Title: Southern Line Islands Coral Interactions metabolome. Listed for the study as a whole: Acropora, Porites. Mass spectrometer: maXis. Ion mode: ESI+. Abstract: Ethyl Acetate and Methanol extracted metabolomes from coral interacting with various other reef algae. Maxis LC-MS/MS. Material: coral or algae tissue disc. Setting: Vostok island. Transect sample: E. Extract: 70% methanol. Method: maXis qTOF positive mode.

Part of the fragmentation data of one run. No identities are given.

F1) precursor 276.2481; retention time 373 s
235.052 100
139.066 89
117.143 48
132.157 46
131.059 44
231.190 44
127.171 42
158.100 41
256.131 40
147.094 39
189.171 38
134.998 38
184.157 38
149.073 37
194.195 37
199.012 37
245.190 37
102.097 36
187.045 36
261.193 35
167.141 34
233.027 33
234.196 32
240.217 31
269.062 30
227.116 29
261.215 29
213.108 28
219.039 28
253.060 28
215.010 24
211.102 23
236.155 23
242.951 22
219.012 21

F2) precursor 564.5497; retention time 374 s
505.453 100
506.450 33
147.043 29
135.178 28
265.220 26
479.455 25
273.748 23
404.392 23
471.957 22
389.682 22
236.249 21
289.279 21
469.958 21
240.201 20
356.371 20
561.517 20
131.145 20
299.063 19
547.084 19
507.461 19
522.256 19
561.588 19
400.427 18
507.549 18
562.566 18
417.412 17
549.638 17
108.133 17
382.410 17
453.521 17
221.218 17
263.233 17
439.202 17
239.138 16
470.557 16
548.625 16

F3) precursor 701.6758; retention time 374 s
701.672 100
437.381 54
459.496 33
164.149 28
281.101 28
333.327 28
632.483 25
287.359 24
137.113 23
587.045 23
133.145 23
392.358 23
581.522 22
455.158 22
505.434 22
317.316 21
374.323 21
510.121 21
578.367 21
210.233 20
407.375 20
602.179 20
171.172 19
439.390 19
508.459 19
436.378 18
689.227 18
585.069 18
177.164 17
398.307 17
435.356 17
544.954 17
620.868 17
438.376 17
511.502 17
603.229 17

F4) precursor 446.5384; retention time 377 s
236.251 100
446.540 48
428.523 21
144.160 15
237.252 11
305.267 11
82.094 11
429.515 11
274.262 10
145.171 10
81.963 9
346.679 9
311.015 8
349.341 8
233.283 8
280.241 8
177.192 8
429.371 8
298.819 8
51.069 8
222.104 8
251.255 8
257.311 8
357.375 8
149.119 7
180.149 7
389.403 7
251.221 7
430.523 7
444.470 7
200.013 7
265.262 7
341.391 7
384.325 7
356.694 7
123.131 6

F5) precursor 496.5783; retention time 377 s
496.576 100
236.252 57
184.150 26
341.296 19
405.133 19
293.203 18
387.191 17
319.223 17
320.330 17
253.279 16
144.161 15
225.209 15
181.104 14
250.218 14
287.059 14
391.448 14
311.345 14
163.176 13
185.209 13
313.315 13
358.286 13
494.599 13
227.164 13
138.112 13
191.183 13
285.291 13
294.325 13
332.325 13
385.403 13
238.252 12
344.776 12
364.077 12
397.481 12
111.125 12
267.275 12
309.315 12

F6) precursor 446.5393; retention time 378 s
236.250 100
446.540 94
237.253 24
428.518 21
385.282 11
238.262 8
239.258 8
373.226 8
391.413 8
245.228 7
303.253 7
144.159 7
109.149 7
164.060 7
289.225 7
289.271 7
135.139 6
290.255 6
402.401 6
95.124 6
331.352 6
408.396 6
256.026 6
255.221 6
265.028 6
291.290 6
444.776 6
116.126 6
399.391 6
426.472 6
181.101 5
256.255 5
220.189 5
236.207 5
362.257 5
140.134 5

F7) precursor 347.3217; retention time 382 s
191.120 100
156.101 90
228.155 68
345.327 68
289.274 67
294.103 63
219.145 58
266.761 57
182.110 55
200.092 55
262.081 51
322.192 51
131.054 50
236.143 50
194.201 50
277.721 50
266.258 49
261.708 48
126.111 46
179.212 46
194.117 44
343.326 44
275.258 43
293.176 43
133.154 41
294.247 41
207.150 40
134.040 39
183.114 39
243.116 39
185.093 38
203.110 38
219.121 38
279.152 38
299.253 38
150.127 37

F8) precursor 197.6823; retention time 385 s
165.154 100
157.028 82
139.020 75
177.161 49
175.049 47
159.137 46
141.011 45
129.117 44
147.138 43
189.139 40
121.101 38
129.002 37
135.044 37
176.042 37
117.025 36
167.118 36
134.993 35
175.132 33
111.019 32
107.036 31
120.998 30
156.146 30
182.064 30
182.163 30
185.179 30
99.001 28
136.980 27
164.044 26
170.145 25
175.082 25
138.869 23

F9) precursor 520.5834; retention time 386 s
236.251 100
184.153 47
520.586 42
118.098 25
502.568 23
481.442 20
145.111 17
75.072 16
293.022 16
129.129 14
122.148 14
131.138 14
382.840 14
488.242 13
219.266 12
431.444 12
121.016 12
363.273 12
185.228 12
347.331 11
149.119 11
277.295 11
134.160 11
216.949 11
259.189 11
406.380 11
459.485 11
93.108 11
135.174 11
144.163 11
295.248 11
72.924 10
139.169 10
144.867 10
220.009 10
402.002 10

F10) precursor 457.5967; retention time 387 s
398.492 100
174.148 77
399.491 71
184.081 60
114.106 52
141.135 49
288.200 49
324.021 49
235.242 47
274.301 47
116.116 46
325.290 46
158.148 45
163.146 45
183.064 42
149.024 42
347.324 41
409.314 41
286.329 38
319.006 38
374.119 38
296.357 37
258.225 36
337.260 36
347.354 36
359.421 36
260.987 35
387.422 35
255.040 34
400.431 34
414.376 34
348.345 33
413.023 33
130.124 32
159.030 32
209.169 32

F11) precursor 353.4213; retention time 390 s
200.211 100
173.201 73
163.179 46
164.192 43
195.059 40
131.140 39
210.039 39
123.134 38
121.152 36
141.128 36
341.318 36
159.098 35
159.186 35
100.872 33
221.248 32
295.316 32
319.330 32
210.975 30
113.039 29
147.178 29
178.964 29
183.083 29
351.331 29
187.227 28
237.215 28
182.196 27
268.282 27
269.261 27
165.158 27
237.190 27
109.143 26
202.257 26
271.280 26
179.058 24
235.233 24
273.159 24

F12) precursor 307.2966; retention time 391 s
121.151 100
191.222 57
255.234 53
136.985 52
194.215 50
216.970 47
219.021 47
102.105 46
263.236 44
293.199 44
135.137 43
195.144 43
211.070 41
253.117 41
223.218 40
231.275 40
240.201 40
118.968 39
115.056 37
122.144 37
173.204 37
200.940 34
218.250 33
199.122 30
193.082 29
305.305 27
213.844 16
297.304 15
152.161 6
